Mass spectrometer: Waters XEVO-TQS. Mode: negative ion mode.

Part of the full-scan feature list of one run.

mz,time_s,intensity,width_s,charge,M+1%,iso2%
155.267,451,1.0e7,14,-,-,-
155.331,451,7.4e6,10,-,-,-
155.395,451,5.2e6,16,-,-,-
154.563,453,1.2e7,10,-,-,-
154.691,453,1.0e7,14,-,-,-
169.420,453,8.9e6,18,-,-,-
169.484,453,8.6e6,16,-,-,-
168.395,453,8.3e6,8,-,-,-
154.435,453,7.2e6,12,-,-,-
173.519,453,6.1e6,8,-,-,-
263.170,453,5.6e6,14,-,-,-
263.298,453,5.2e6,12,-,-,-
173.455,453,4.8e6,22,-,-,-
58.755,455,2.8e7,14,-,-,-
58.947,455,2.5e7,14,-,-,-
58.819,455,2.5e7,12,-,-,-
58.883,455,2.4e7,14,-,-,-
58.691,455,2.3e7,14,-,-,-
58.627,455,2.2e7,14,-,-,-
154.627,455,1.1e7,14,-,-,-
154.499,455,9.7e6,12,-,-,-
233.393,455,5.6e6,14,-,-,-
58.370,455,4.9e6,14,-,-,-
59.011,457,2.4e7,14,-,-,-
59.075,457,2.2e7,16,-,-,-
58.563,457,1.8e7,14,-,-,-
172.686,457,1.8e7,18,-,-,-
59.267,457,1.6e7,14,-,-,-
58.434,457,6.7e6,16,-,-,-
59.395,457,6.5e6,16,-,-,-
118.956,457,5.1e6,14,-,-,-
194.651,465,5.6e6,8,-,-,-
194.779,465,4.9e6,27,-,-,-
194.459,465,4.7e6,8,-,-,-
59.203,473,1.7e7,14,-,-,-
59.267,473,1.5e7,14,-,-,-
59.331,473,1.2e7,12,-,-,-
233.329,473,6.1e6,14,-,-,-
194.843,473,6.0e6,27,-,-,-
95.068,473,5.8e6,22,-,-,-
95.004,473,5.0e6,18,-,-,-
58.819,475,2.9e7,14,-,-,-
58.883,475,2.5e7,14,-,-,-
58.755,475,2.4e7,14,-,-,-
58.947,475,2.3e7,14,-,-,-
59.011,475,2.1e7,16,-,-,-
58.691,475,2.0e7,14,-,-,-
169.484,475,5.8e6,14,-,-,-
263.426,475,5.2e6,16,-,-,-
58.627,477,1.7e7,14,-,-,-
58.563,477,1.7e7,12,-,-,-
212.966,477,5.5e6,24,-,-,-
58.499,479,1.3e7,12,-,-,-
58.434,479,9.6e6,10,-,-,-
219.369,479,6.8e6,10,-,-,-
173.391,479,6.7e6,18,-,-,-
94.940,481,5.2e6,12,-,-,-
262.977,489,5.1e6,45,-,-,-
168.716,493,2.8e7,16,-,-,-
168.908,496,3.4e7,8,-,-,-
169.036,496,3.0e7,18,-,-,-
168.844,496,2.6e7,16,-,-,-
169.420,496,1.1e7,14,-,-,-
169.484,496,6.3e6,14,-,-,-
155.395,496,5.6e6,8,-,-,-
169.356,498,1.6e7,18,-,-,-
58.563,498,1.6e7,16,-,-,-
232.945,498,7.2e6,31,-,-,-
213.222,498,6.6e6,18,-,-,-
213.286,498,5.8e6,10,-,-,-
245.368,498,5.3e6,10,-,-,-
59.395,498,4.8e6,12,-,-,-
59.139,500,2.4e7,14,-,-,-
59.075,500,2.3e7,14,-,-,-
59.203,500,2.0e7,14,-,-,-
59.267,500,1.7e7,14,-,-,-
154.755,500,1.3e7,12,-,-,-
154.819,500,1.2e7,22,-,-,-
59.331,500,1.1e7,14,-,-,-
58.434,500,7.1e6,12,-,-,-
262.785,500,6.8e6,10,-,-,-
262.913,500,6.6e6,10,-,-,-
213.030,500,6.1e6,16,-,-,-
117.035,500,6.0e6,14,-,-,-
116.971,500,4.7e6,14,-,-,-
59.011,502,2.7e7,14,-,-,-
58.947,502,2.6e7,12,-,-,-
58.819,502,2.4e7,14,-,-,-
58.883,502,2.3e7,14,-,-,-
58.691,502,2.2e7,14,-,-,-
58.755,502,2.1e7,12,-,-,-
173.262,502,1.4e7,18,-,-,-
58.499,502,1.2e7,14,-,-,-
173.326,502,1.1e7,16,-,-,-
173.391,502,8.5e6,14,-,-,-
173.455,502,6.1e6,18,-,-,-
116.779,504,5.0e6,47,-,-,-
168.972,518,3.5e7,16,-,-,-
58.434,518,6.1e6,18,-,-,-
155.331,520,6.9e6,10,-,-,-
155.395,520,6.2e6,18,-,-,-
263.106,520,5.3e6,65,-,-,-
310.682,520,4.9e6,12,-,-,-
172.558,522,1.1e7,24,-,-,-
172.878,524,2.4e7,10,-,-,-
172.750,524,2.2e7,18,-,-,-
59.203,524,1.9e7,14,-,-,-
59.267,524,1.9e7,14,-,-,-
172.814,524,1.9e7,16,-,-,-
58.627,524,1.8e7,14,-,-,-
58.691,524,1.7e7,18,-,-,-
59.331,524,1.4e7,12,-,-,-
169.484,524,5.4e6,20,-,-,-
58.883,526,2.8e7,18,-,-,-
58.947,526,2.7e7,16,-,-,-
195.228,526,5.6e6,16,-,-,-
116.843,526,5.6e6,22,-,-,-
233.009,530,7.7e6,12,-,-,-
169.100,540,2.7e7,35,-,-,-
169.292,540,2.6e7,16,-,-,-
169.228,540,2.5e7,27,-,-,-
169.356,540,2.0e7,16,-,-,-
173.326,540,1.6e7,10,-,-,-
169.420,540,1.4e7,16,-,-,-
154.883,540,1.3e7,39,-,-,-
173.391,540,9.7e6,8,-,-,-
169.484,540,8.9e6,14,-,-,-
173.455,540,6.3e6,14,-,-,-
58.755,542,3.0e7,14,-,-,-
58.883,542,2.4e7,12,-,-,-
59.139,542,2.4e7,14,-,-,-
58.947,542,2.2e7,14,-,-,-
58.819,542,2.2e7,14,-,-,-
59.075,542,2.2e7,16,-,-,-
59.011,542,2.2e7,14,-,-,-
168.588,542,2.0e7,12,-,-,-
59.267,542,1.8e7,14,-,-,-
59.203,542,1.6e7,14,-,-,-
59.331,542,1.6e7,12,-,-,-
116.843,542,6.7e6,12,-,-,-
59.395,542,6.1e6,12,-,-,-
212.838,542,5.0e6,14,-,-,-
58.691,544,2.3e7,14,-,-,-
58.627,544,1.8e7,14,-,-,-
58.563,544,1.7e7,14,-,-,-
58.499,544,1.1e7,16,-,-,-
58.434,544,8.1e6,14,-,-,-
263.426,547,6.6e6,10,-,-,-
263.170,547,6.1e6,12,-,-,-
292.817,547,6.1e6,10,-,-,-
263.362,547,5.9e6,12,-,-,-
233.393,547,5.2e6,14,-,-,-
263.298,547,5.2e6,8,-,-,-
169.548,547,5.0e6,18,-,-,-
263.490,547,4.7e6,16,-,-,-
263.042,549,5.4e6,27,-,-,-
292.881,549,5.2e6,12,-,-,-
292.945,549,4.9e6,16,-,-,-
117.099,549,4.8e6,16,-,-,-
169.420,561,8.8e6,16,-,-,-
59.075,563,2.4e7,14,-,-,-
59.011,563,2.2e7,14,-,-,-
58.947,563,2.1e7,16,-,-,-
59.203,563,2.0e7,16,-,-,-
59.139,563,2.0e7,16,-,-,-
59.267,563,1.4e7,16,-,-,-
173.326,563,1.4e7,22,-,-,-
59.331,563,1.1e7,14,-,-,-
155.331,563,7.6e6,14,-,-,-
58.434,563,7.5e6,16,-,-,-
233.265,563,6.5e6,12,-,-,-
169.484,563,6.0e6,14,-,-,-
58.691,565,2.0e7,14,-,-,-
154.499,565,7.9e6,14,-,-,-
58.370,565,5.6e6,12,-,-,-
59.395,565,4.7e6,16,-,-,-
58.627,567,1.9e7,16,-,-,-
58.563,567,1.5e7,14,-,-,-
58.499,567,1.4e7,14,-,-,-
155.267,567,8.3e6,14,-,-,-
212.902,567,5.5e6,10,-,-,-
155.395,567,5.3e6,12,-,-,-
117.227,567,4.8e6,12,-,-,-
169.292,569,3.0e7,14,-,-,-
58.883,569,2.4e7,14,-,-,-
58.819,569,2.3e7,14,-,-,-
168.588,569,1.9e7,12,-,-,-
293.201,569,4.8e6,14,-,-,-
173.455,571,6.2e6,16,-,-,-
194.715,575,6.2e6,8,-,-,-
168.395,577,5.0e6,20,-,-,-
169.356,583,1.9e7,10,-,-,-
155.075,585,1.3e7,18,-,-,-
117.227,585,5.5e6,14,-,-,-
194.587,585,5.3e6,10,-,-,-
173.455,585,4.9e6,16,-,-,-
212.966,585,4.8e6,14,-,-,-
58.883,587,2.7e7,14,-,-,-
58.947,587,2.4e7,14,-,-,-
58.819,587,2.3e7,16,-,-,-
59.011,587,2.3e7,14,-,-,-
155.459,587,5.6e6,14,-,-,-
59.139,589,2.0e7,14,-,-,-
59.203,589,1.6e7,14,-,-,-
59.267,589,1.5e7,14,-,-,-
154.499,589,1.1e7,14,-,-,-
169.484,589,7.8e6,10,-,-,-
212.646,589,6.8e6,14,-,-,-
58.691,591,1.9e7,16,-,-,-
58.627,591,1.7e7,14,-,-,-
58.563,591,1.6e7,14,-,-,-
155.011,591,1.4e7,16,-,-,-
59.331,591,1.2e7,12,-,-,-
58.499,591,1.1e7,14,-,-,-
155.203,591,1.1e7,16,-,-,-
116.971,591,8.5e6,14,-,-,-
58.434,591,7.5e6,16,-,-,-
154.435,591,7.5e6,10,-,-,-
155.331,591,7.1e6,14,-,-,-
194.651,593,5.9e6,18,-,-,-
